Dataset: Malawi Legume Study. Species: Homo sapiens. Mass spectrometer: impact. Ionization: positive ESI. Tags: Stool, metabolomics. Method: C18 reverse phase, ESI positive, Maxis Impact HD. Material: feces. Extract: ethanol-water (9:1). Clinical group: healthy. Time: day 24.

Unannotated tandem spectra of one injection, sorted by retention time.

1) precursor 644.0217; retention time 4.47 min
strong (>30%): 148.090 167.111 175.035 187.111 231.041 263.946 277.056 287.061 309.953 355.149 380.172 411.322 421.964 433.154 453.468 455.509 473.332 485.955 486.264 506.876 509.727 517.300 539.968 550.215 564.237 567.985 578.991 581.619 582.262 582.668 599.061 602.034 605.085 624.034 636.988 641.001

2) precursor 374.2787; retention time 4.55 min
strong (>30%): 355.263 356.266
medium (5-30%): 145.105 199.150 227.180 239.180 245.153 254.205 337.255 374.276
weak (<5%): 105.073 119.090 131.091 133.106 135.120 147.123 157.103 159.118 171.119 173.136 185.136 187.150 197.133 209.134 210.138 211.152 213.163 214.168 227.144 240.184 241.196 247.172 255.213 273.188 319.242 357.271

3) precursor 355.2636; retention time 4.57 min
strong (>30%): 355.267
medium (5-30%): 107.087 119.090 121.106 132.084 133.107 141.097 141.992 147.122 158.109 159.120 160.127 169.101 171.114 173.135 185.135 187.141 193.121 209.143 210.099 213.164 225.164 229.166 239.175 250.024 261.181 315.150 325.015 335.217 336.908 337.251 339.238 351.865
weak (<5%): 132.072 149.132 183.119

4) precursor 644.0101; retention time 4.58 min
strong (>30%): 644.015
medium (5-30%): 120.078 128.063 173.012 177.057 178.057 181.053 189.106 294.190 313.080 316.875 320.905 344.066 411.943 423.737 445.025 456.914 457.003 483.802 527.171 546.893 549.222 558.894 565.287 573.276 581.993 582.123 583.010 601.953 601.999 602.040 616.473 624.292 625.241 640.995 642.188

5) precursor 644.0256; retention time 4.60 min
strong (>30%): 133.088 153.036 160.993 177.057 205.118 242.967 251.198 273.031 275.021 313.984 321.028 341.001 377.020 383.980 404.240 417.342 420.058 430.981 446.285 449.514 450.873 461.953 464.237 466.278 512.279 518.733 535.663 556.043 570.096 598.255 601.884 601.983 602.030 615.237 616.583 641.028

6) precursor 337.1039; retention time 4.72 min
strong (>30%): 337.105
medium (5-30%): 194.100 218.942 223.124 250.899 270.945 295.123 299.206 319.201 327.188
weak (<5%): 116.975 143.002 267.174 278.059 298.319 327.142 332.217 334.958 335.178 335.344

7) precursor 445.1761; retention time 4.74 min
strong (>30%): 428.133
medium (5-30%): 154.054 201.056 267.063 392.113 410.126 429.135
weak (<5%): 182.080 195.083 201.022 203.069 240.072 251.074 265.090 268.059 281.082 293.084 295.047 321.080 340.095 411.127 428.195 430.154

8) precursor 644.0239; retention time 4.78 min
strong (>30%): 86.103 115.962 159.083 190.966 219.010 222.111 238.023 241.935 252.075 292.993 309.954 310.921 344.858 380.897 398.280 440.831 441.003 446.332 449.023 477.286 483.128 493.858 503.672 504.332 521.248 525.999 526.944 545.260 559.015 563.414 574.363 578.703 583.028 597.973 598.027 602.024

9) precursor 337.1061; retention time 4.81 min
strong (>30%): 337.106
medium (5-30%): 113.968 123.118 125.135 151.082 163.077 165.054 180.182 196.865 199.926 203.031 209.087 232.932 248.165 250.921 260.069 269.168 272.947 273.052 285.169 296.199 312.919 313.210 325.653 331.213 335.149

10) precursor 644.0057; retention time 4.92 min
strong (>30%): 644.014
medium (5-30%): 121.105 159.103 179.043 186.873 193.009 193.030 195.012 208.015 229.920 234.991 247.928 272.940 358.016 367.734 382.809 383.743 385.862 413.217 413.295 452.320 489.888 491.392 500.065 506.094 531.000 535.030 541.081 561.918 597.227 597.957 607.036 616.582
weak (<5%): 117.076 229.157 242.980

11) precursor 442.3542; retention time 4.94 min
strong (>30%): 428.134
medium (5-30%): 126.055 162.846 199.083 201.061 223.076 252.040 267.066 285.075 293.081 320.982 321.074 328.906 338.153 339.054 358.771 366.131 392.111 394.084 410.126 429.134 442.357
weak (<5%): 98.067 127.009 137.025 171.071 192.069 196.052 213.058 253.853 295.148 334.105 340.090 410.027 411.089 430.142

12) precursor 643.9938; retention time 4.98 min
strong (>30%): 89.063 136.921 182.081 183.000 205.153 213.985 219.021 225.100 247.174 288.870 292.930 303.080 326.913 331.222 365.041 377.079 388.845 470.336 495.105 506.480 513.234 531.010 549.988 560.826 561.014 589.430 591.064 592.434 595.652 597.394 598.976 599.880 602.034 622.030 641.022 642.410

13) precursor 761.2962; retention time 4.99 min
strong (>30%): 299.138 475.171
medium (5-30%): 210.114 241.137 271.151 297.126 298.129 299.054 300.146 301.119 476.172 477.177 583.259 643.118 739.957 761.300
weak (<5%): 168.940 198.107 199.973 209.021 214.891 223.099 240.969 242.135 254.150 266.112 297.177 374.845 399.072 401.753 421.027 546.810 622.019 624.984 710.729 759.286

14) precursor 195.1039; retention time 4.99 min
strong (>30%): 167.075 195.105
medium (5-30%): 95.054 107.074 111.084 121.029 126.016 135.045 136.043 176.047 176.942 179.113 189.012 193.010

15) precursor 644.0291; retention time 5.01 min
strong (>30%): 135.969 229.112 234.988 239.168 258.989 269.012 284.952 307.082 310.026 314.112 345.041 346.016 383.835 440.350 444.329 465.232 475.127 478.993 492.135 507.122 509.143 519.143 540.973 544.762 550.951 557.293 559.869 580.984 594.255 597.263 597.449 599.074 601.497 603.148 641.509 642.247

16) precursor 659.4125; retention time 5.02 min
strong (>30%): 659.416
medium (5-30%): 140.994 163.143 164.086 181.053 207.180 241.156 249.111 295.200 314.945 322.103 336.994 348.708 354.025 369.022 375.200 388.809 392.027 458.709 464.123 485.983 490.421 499.995 500.664 505.974 510.968 544.519 553.474 561.146 566.439 574.847 576.925 579.393 593.979 594.053 615.601

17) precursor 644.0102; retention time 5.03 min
strong (>30%): 644.013
medium (5-30%): 89.065 175.134 206.952 217.144 233.082 233.126 281.140 300.087 301.023 312.242 312.984 318.903 320.131 328.902 346.091 351.187 369.358 408.133 408.935 412.821 437.184 437.210 440.266 467.067 472.112 488.132 489.198 572.303 592.001 596.906 602.026 612.363 624.840 641.333 642.456

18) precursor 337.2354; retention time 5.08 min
strong (>30%): 337.237
medium (5-30%): 120.091 137.100 168.022 170.964 175.156 187.049 187.967 197.015 218.938 220.019 248.174 250.057 251.036 254.110 255.059 255.081 255.129 269.947 272.995 291.286 292.801 295.010 296.192 314.109 318.229 325.311 331.158 331.218 335.194

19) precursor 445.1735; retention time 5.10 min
strong (>30%): 428.134
medium (5-30%): 201.055 255.111 322.071 410.128 411.124 429.137
weak (<5%): 126.061 165.077 189.015 197.061 211.074 213.101 226.065 239.073 243.067 253.087 259.102 293.076 296.129 299.153 304.068 334.047 339.011 339.098 346.857 348.988 353.044 358.245 360.244 361.126 399.174 400.128 402.451 426.231 430.134

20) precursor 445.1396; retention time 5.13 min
strong (>30%): 428.133
medium (5-30%): 154.055 182.042 201.060 267.070 293.086 321.068 339.087 410.130 429.098 429.134
weak (<5%): 130.053 151.049 166.050 197.982 201.036 210.070 216.929 226.065 241.077 247.079 250.058 252.046 257.087 266.089 322.042 325.097 349.074 349.174 354.175 367.023 367.080 369.262 393.127 403.397 430.140

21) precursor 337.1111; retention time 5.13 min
strong (>30%): 109.033 145.011 193.946 211.075 211.856 250.084 261.045 274.890 286.004 317.927 331.168 333.924

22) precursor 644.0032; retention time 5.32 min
strong (>30%): 644.008
medium (5-30%): 147.121 172.091 243.033 267.097 281.184 346.660 348.197 438.146 438.215 494.217 509.302 526.748 583.430 593.884 605.014 611.779 631.030 632.627 640.996
weak (<5%): 111.067 302.972 329.094 337.198 365.136 394.742 403.702 412.275 492.884 535.722 566.695 570.042 583.991 599.961 604.788 627.305

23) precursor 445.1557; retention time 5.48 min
strong (>30%): 428.137
medium (5-30%): 154.056 174.952 187.083 195.081 203.037 203.071 212.082 251.066 269.076 283.002 312.815 326.167 330.944 337.378 365.198 384.139 401.162 410.121 411.126 419.172 424.173 428.338 429.136 430.152 431.513 443.338 445.151
weak (<5%): 212.034 216.102 227.073 268.069 334.088 360.120 429.058 437.044

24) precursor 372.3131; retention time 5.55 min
strong (>30%): 118.985 132.008 178.015 183.980 208.096 224.105 226.978 229.925 245.942 247.932 247.978 254.260 254.982 278.986 285.946 305.199 306.980 312.932 313.208 317.987 318.998 328.369 330.012 339.002 347.999 348.272 348.431 350.995 354.971 358.008 359.163 360.016 370.201

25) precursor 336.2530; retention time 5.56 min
strong (>30%): 85.109 135.121 153.038 157.136 207.150 216.901 218.979 232.923 239.009 244.974 253.123 281.729 291.154 292.034 293.079 293.263 309.040 315.030 322.241 330.080 331.222 334.106 336.257

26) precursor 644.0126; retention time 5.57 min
strong (>30%): 644.010
medium (5-30%): 84.084 94.070 102.067 206.934 229.202 239.240 268.871 268.919 317.052 351.143 356.172 357.285 358.046 362.753 371.005 377.273 407.049 416.927 466.297 488.715 507.520 518.995 534.173 555.967 562.997 574.151 578.434 583.181 609.936 612.934 620.743 624.351 640.952 641.008 641.366

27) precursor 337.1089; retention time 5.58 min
strong (>30%): 337.107
medium (5-30%): 99.993 121.085 161.966 163.017 171.049 179.969 185.126 190.057 195.116 214.864 235.052 249.176 275.044 280.971 290.178 303.809 307.061 335.180 335.259

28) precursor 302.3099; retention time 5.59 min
strong (>30%): 282.282 283.283
medium (5-30%): 83.089 95.090 96.095 97.981 99.053 109.098 121.105 179.000 214.903 214.945 236.071 250.942 251.013 252.266 254.272 254.978 255.025 256.294 258.929 260.069 264.236 265.273 270.094 272.317 274.077 274.955 282.232 283.231 284.292 285.314 286.300 297.980 300.205 300.302

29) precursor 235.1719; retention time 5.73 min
strong (>30%): 235.169
medium (5-30%): 132.998 162.010 178.066 179.115 184.881 204.084 208.019 211.998 223.040 226.077 231.090 232.002
weak (<5%): 127.994 152.952 161.906 196.947

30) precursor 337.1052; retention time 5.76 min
strong (>30%): 337.104
medium (5-30%): 109.106 173.116 176.941 223.038 277.985 295.197 311.024 323.194 328.334 335.221 335.323
weak (<5%): 220.927 249.181 273.154 321.305 331.216

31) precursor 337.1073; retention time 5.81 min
strong (>30%): 337.105
medium (5-30%): 80.951 152.975 179.089 218.993 220.918 223.127 225.168 284.999 304.282 333.976 335.176

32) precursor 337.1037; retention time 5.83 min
strong (>30%): 337.107
medium (5-30%): 95.088 125.098 165.055 200.093 240.117 246.902 247.048 274.887 279.175 281.788 294.301 296.828 313.220 315.016 319.112 327.053 328.927
weak (<5%): 331.211 332.983

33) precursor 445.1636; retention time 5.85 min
strong (>30%): 428.131 429.138
medium (5-30%): 126.055 154.056 155.938 166.052 196.049 197.073 201.061 235.092 248.955 249.057 271.114 276.095 277.137 315.148 316.880 317.050 319.065 334.044 338.141 339.094 341.237 351.105 360.737 373.687 374.908 389.758 395.006 407.096 411.120 424.233 426.120 430.108 434.752 443.340

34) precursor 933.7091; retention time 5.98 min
strong (>30%): 337.206 355.217 635.457 636.459
medium (5-30%): 261.104 319.195 338.208 343.223 356.218 373.229 637.465
weak (<5%): 225.082 231.108 243.092 378.227 631.434 635.340 638.459 639.449 726.692

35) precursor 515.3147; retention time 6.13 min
strong (>30%): 104.111 459.249 515.312
medium (5-30%): 86.101 105.114 146.984 184.079 212.056 216.981 313.274 388.035 450.188 459.160 460.256 478.247 478.327 479.346 495.241 512.293 513.814
weak (<5%): 174.055 176.998 198.971 216.956 238.937 265.184 275.125 297.125 310.155 315.115 327.280 340.849 358.161 393.168 491.999 508.696

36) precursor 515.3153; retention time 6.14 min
strong (>30%): 104.111 459.251 515.317
medium (5-30%): 86.102 146.984 216.977 313.276 359.185 460.256 478.261 478.334 485.778
weak (<5%): 85.105 105.115 140.069 163.021 176.896 180.961 218.176 239.236 251.014 276.832 307.134 346.898 357.431 362.050 392.142 400.726 416.237 443.734 449.155 449.188 471.995 483.240 513.325

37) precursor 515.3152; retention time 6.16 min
strong (>30%): 104.112 459.249 515.315
medium (5-30%): 86.099 118.922 140.071 146.985 147.993 184.076 198.969 199.104 213.061 304.959 313.271 415.217 444.958 460.257 474.729 478.318 513.282
weak (<5%): 85.032 88.045 163.809 169.004 258.118 324.940 341.315 391.272 420.055 467.204 476.254 480.332 486.781 495.060 513.047 513.342

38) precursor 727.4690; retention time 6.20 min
strong (>30%): 104.112 119.084 121.882 151.947 164.901 172.950 274.089 278.096 301.180 307.193 337.115 350.180 353.309 377.166 381.243 399.221 413.024 449.199 456.488 498.909 499.226 525.022 533.803 535.282 556.510 593.043 603.628 637.326 648.109 652.990 669.677 692.207 706.965 720.393 725.461 725.565

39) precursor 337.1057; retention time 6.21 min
strong (>30%): 337.105
medium (5-30%): 82.950 97.107 109.080 153.057 162.935 177.092 234.912 237.146 271.077 286.885 300.140 319.131
weak (<5%): 215.026 288.986 304.073

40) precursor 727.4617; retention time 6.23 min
strong (>30%): 727.458
medium (5-30%): 209.024 339.065 375.201 409.192 438.304
weak (<5%): 173.094 176.993 204.099 217.022 219.020 242.150 267.954 285.969 287.149 296.892 321.041 385.204 391.192 417.666 464.352 470.235 479.226 488.000 499.482 537.176 546.752 547.421 557.169 557.277 590.471 598.726 663.368 670.097 675.055 714.474
